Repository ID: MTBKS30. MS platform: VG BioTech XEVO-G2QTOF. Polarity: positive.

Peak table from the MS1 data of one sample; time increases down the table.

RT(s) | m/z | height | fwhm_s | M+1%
539 | 141.985 | 1.7e2 | 3 | -
539 | 342.304 | 1.2e2 | 2 | -
539 | 171.150 | 1.1e2 | 1 | -
539 | 281.248 | 2.5e2 | 3 | -
540 | 91.504 | 2.2e2 | 5 | -
540 | 147.931 | 1.8e2 | 5 | -
540 | 113.017 | 2.9e2 | 12 | -
540 | 182.962 | 2.0e2 | 3 | -
542 | 99.512 | 1.3e2 | 3 | -
542 | 153.126 | 1.2e2 | 4 | -
542 | 112.521 | 1.9e2 | 3 | -
542 | 223.990 | 1.4e2 | 4 | -
543 | 131.533 | 2.5e2 | 1 | -
543 | 186.981 | 3.0e2 | 4 | -
543 | 94.046 | 1.3e2 | 2 | -
543 | 181.162 | 1.2e2 | 3 | -
543 | 169.979 | 1.3e2 | 2 | -
543 | 112.518 | 2.5e2 | 6 | -
543 | 255.232 | 1.3e2 | 2 | -
544 | 141.982 | 2.3e2 | 5 | -
544 | 114.015 | 1.3e2 | 1 | -
544 | 184.978 | 2.3e2 | 3 | -
544 | 223.985 | 1.5e2 | 3 | -
544 | 478.292 | 2.1e2 | 3 | -
544 | 148.059 | 1.4e2 | 5 | -
544 | 163.039 | 2.7e2 | 7 | -
545 | 140.996 | 1.6e2 | 1 | -
545 | 158.962 | 2.2e2 | 6 | -
545 | 284.329 | 1.8e2 | 2 | -
546 | 335.195 | 1.4e2 | 2 | -
546 | 279.237 | 1.9e2 | 5 | -
546 | 381.082 | 1.2e2 | 2 | -
546 | 176.092 | 2.2e2 | 1 | -
546 | 140.993 | 1.3e2 | 2 | -
546 | 521.332 | 1.2e2 | 1 | -
546 | 281.247 | 2.2e2 | 2 | 30
546 | 188.957 | 1.6e2 | 3 | -
547 | 131.530 | 1.6e2 | 3 | -
547 | 149.927 | 1.5e2 | 2 | -
547 | 256.919 | 1.1e2 | 2 | -
547 | 110.020 | 2.3e2 | 2 | -
547 | 279.232 | 2.2e2 | 2 | -
547 | 156.989 | 2.0e2 | 9 | -
547 | 195.993 | 1.9e2 | 1 | -
547 | 284.907 | 1.2e2 | 2 | -
548 | 153.124 | 1.3e2 | 3 | -
548 | 130.049 | 2.3e2 | 2 | -
548 | 112.520 | 2.1e2 | 3 | -
548 | 284.333 | 1.4e2 | 2 | -
549 | 255.226 | 2.1e2 | 1 | -
549 | 190.958 | 1.4e2 | 2 | -
549 | 158.960 | 2.1e2 | 2 | -
549 | 131.534 | 1.7e2 | 6 | -
549 | 224.160 | 1.6e2 | 1 | -
549 | 131.529 | 1.4e2 | 1 | -
549 | 200.201 | 2.6e2 | 2 | -
549 | 163.037 | 2.4e2 | 7 | -
549 | 335.205 | 1.7e2 | 3 | -
549 | 140.992 | 1.4e2 | 1 | -
550 | 91.502 | 1.6e2 | 5 | -
550 | 297.242 | 2.2e2 | 2 | 28
550 | 449.105 | 1.4e2 | 4 | -
551 | 141.987 | 1.7e2 | 3 | -
551 | 353.277 | 1.2e2 | 3 | -
551 | 110.019 | 2.1e2 | 3 | -
551 | 147.929 | 1.4e2 | 6 | -
552 | 102.032 | 1.6e2 | 3 | -
552 | 223.984 | 1.5e2 | 4 | -
553 | 91.504 | 1.7e2 | 4 | -
553 | 224.167 | 1.1e2 | 4 | -
554 | 335.191 | 1.5e2 | 2 | -
554 | 90.500 | 1.5e2 | 2 | -
554 | 163.041 | 1.4e2 | 1 | -
554 | 279.229 | 2.2e2 | 8 | -
554 | 223.989 | 2.2e2 | 1 | -
554 | 99.082 | 1.2e2 | 2 | -
555 | 171.150 | 1.7e2 | 2 | -
555 | 165.981 | 1.2e2 | 8 | -
555 | 153.126 | 1.2e2 | 2 | -
555 | 131.532 | 1.9e2 | 2 | -
555 | 112.517 | 2.4e2 | 3 | -
555 | 148.061 | 1.6e2 | 2 | -
555 | 297.238 | 1.6e2 | 3 | -
556 | 381.072 | 1.6e2 | 1 | -
556 | 163.034 | 1.5e2 | 4 | -
556 | 224.162 | 1.7e2 | 1 | -
556 | 156.991 | 1.5e2 | 4 | -
556 | 186.980 | 3.0e2 | 5 | -
556 | 176.088 | 1.3e2 | 2 | -
557 | 158.960 | 3.4e2 | 6 | -
557 | 478.291 | 3.2e2 | 2 | -
557 | 128.947 | 1.2e2 | 2 | -
558 | 163.040 | 2.6e2 | 3 | -
558 | 188.956 | 1.8e2 | 3 | -
558 | 171.147 | 1.4e2 | 4 | -
558 | 102.032 | 1.3e2 | 3 | -
558 | 279.233 | 2.6e2 | 2 | -
559 | 165.984 | 1.3e2 | 1 | -
559 | 182.958 | 1.9e2 | 2 | -
559 | 326.372 | 1.4e2 | 2 | -
559 | 132.531 | 1.4e2 | 2 | -
559 | 149.931 | 1.3e2 | 3 | -
559 | 188.957 | 1.3e2 | 2 | -
560 | 141.983 | 2.8e2 | 1 | -
560 | 521.347 | 1.8e2 | 2 | -
560 | 186.979 | 2.4e2 | 6 | -
560 | 131.532 | 2.0e2 | 5 | -
560 | 91.504 | 1.8e2 | 4 | -
560 | 223.985 | 1.7e2 | 1 | -
560 | 190.956 | 1.7e2 | 1 | -
560 | 114.015 | 1.4e2 | 2 | -
560 | 110.021 | 1.7e2 | 4 | -
561 | 520.331 | 2.2e2 | 1 | -
561 | 355.106 | 1.2e2 | 3 | -
561 | 223.989 | 2.3e2 | 3 | -
561 | 99.512 | 1.2e2 | 6 | -
561 | 195.994 | 1.4e2 | 8 | -
561 | 143.959 | 1.2e2 | 3 | -
563 | 158.961 | 2.0e2 | 5 | -
563 | 101.072 | 1.5e2 | 3 | -
563 | 140.997 | 1.5e2 | 3 | -
563 | 92.504 | 1.2e2 | 3 | -
563 | 186.983 | 2.7e2 | 2 | -
564 | 281.246 | 1.8e2 | 2 | -
564 | 295.224 | 1.3e2 | 2 | -
564 | 91.504 | 2.5e2 | 5 | -
564 | 130.051 | 1.7e2 | 5 | -
564 | 131.538 | 1.3e2 | 2 | -
564 | 148.060 | 1.3e2 | 2 | -
564 | 102.033 | 1.3e2 | 2 | -
565 | 279.232 | 2.3e2 | 13 | -
565 | 188.956 | 1.3e2 | 3 | -
566 | 156.988 | 2.2e2 | 1 | -
566 | 147.932 | 2.2e2 | 5 | -
566 | 158.952 | 1.4e2 | 1 | -
566 | 281.254 | 1.7e2 | 2 | -
566 | 163.041 | 1.6e2 | 4 | -
566 | 165.980 | 1.3e2 | 2 | -
566 | 255.229 | 1.3e2 | 1 | -
567 | 91.501 | 2.0e2 | 3 | -
567 | 149.933 | 1.4e2 | 5 | -
567 | 342.304 | 1.4e2 | 3 | -
567 | 251.136 | 1.1e2 | 2 | -
567 | 113.016 | 2.6e2 | 5 | -
567 | 141.979 | 2.1e2 | 3 | -
567 | 223.987 | 2.1e2 | 4 | -
567 | 110.019 | 2.0e2 | 2 | -
567 | 131.530 | 1.1e2 | 2 | -
568 | 130.049 | 1.9e2 | 2 | -
568 | 143.957 | 1.4e2 | 1 | -
568 | 132.530 | 1.3e2 | 4 | -
569 | 128.107 | 1.8e2 | 1 | -
569 | 255.224 | 1.4e2 | 1 | -
569 | 284.910 | 1.1e2 | 3 | -
569 | 227.198 | 1.2e2 | 2 | -
569 | 171.147 | 1.4e2 | 4 | -
569 | 94.043 | 1.2e2 | 3 | -
569 | 156.994 | 1.8e2 | 1 | -
569 | 151.034 | 1.1e2 | 3 | -
569 | 101.071 | 2.1e2 | 1 | -
570 | 91.503 | 2.9e2 | 3 | -
570 | 112.518 | 2.7e2 | 2 | -
570 | 141.982 | 2.4e2 | 1 | -
570 | 195.994 | 2.0e2 | 2 | -
570 | 110.019 | 2.3e2 | 3 | -
570 | 188.962 | 1.3e2 | 2 | -
571 | 94.046 | 1.4e2 | 6 | -
571 | 281.243 | 2.6e2 | 1 | -
571 | 148.056 | 1.4e2 | 4 | -
571 | 158.963 | 1.8e2 | 11 | -
573 | 131.532 | 2.6e2 | 3 | -
573 | 176.088 | 1.8e2 | 4 | -
573 | 449.114 | 1.2e2 | 3 | -
573 | 284.913 | 1.6e2 | 5 | -
574 | 156.990 | 2.0e2 | 4 | -
574 | 110.022 | 1.9e2 | 1 | -
574 | 381.078 | 1.8e2 | 2 | -
574 | 188.954 | 1.2e2 | 4 | -
575 | 140.996 | 2.4e2 | 5 | -
575 | 176.093 | 1.5e2 | 5 | -
575 | 281.241 | 1.3e2 | 1 | -
575 | 255.234 | 2.0e2 | 2 | -
575 | 101.070 | 1.3e2 | 3 | -
575 | 355.405 | 1.3e2 | 3 | -
576 | 190.957 | 1.2e2 | 1 | -
576 | 141.983 | 2.3e2 | 2 | -
576 | 182.984 | 1.1e2 | 1 | -
576 | 163.037 | 2.7e2 | 2 | -
576 | 171.150 | 1.5e2 | 2 | -
576 | 281.247 | 1.5e2 | 1 | -
576 | 153.129 | 1.3e2 | 2 | -
576 | 131.534 | 1.9e2 | 2 | -
577 | 186.985 | 3.0e2 | 2 | -
577 | 140.994 | 2.1e2 | 3 | -
577 | 165.980 | 1.2e2 | 1 | -
577 | 128.105 | 1.3e2 | 1 | -
577 | 239.201 | 1.2e2 | 1 | -
578 | 188.960 | 1.6e2 | 3 | -
578 | 165.985 | 1.4e2 | 2 | -
578 | 114.016 | 1.4e2 | 2 | -
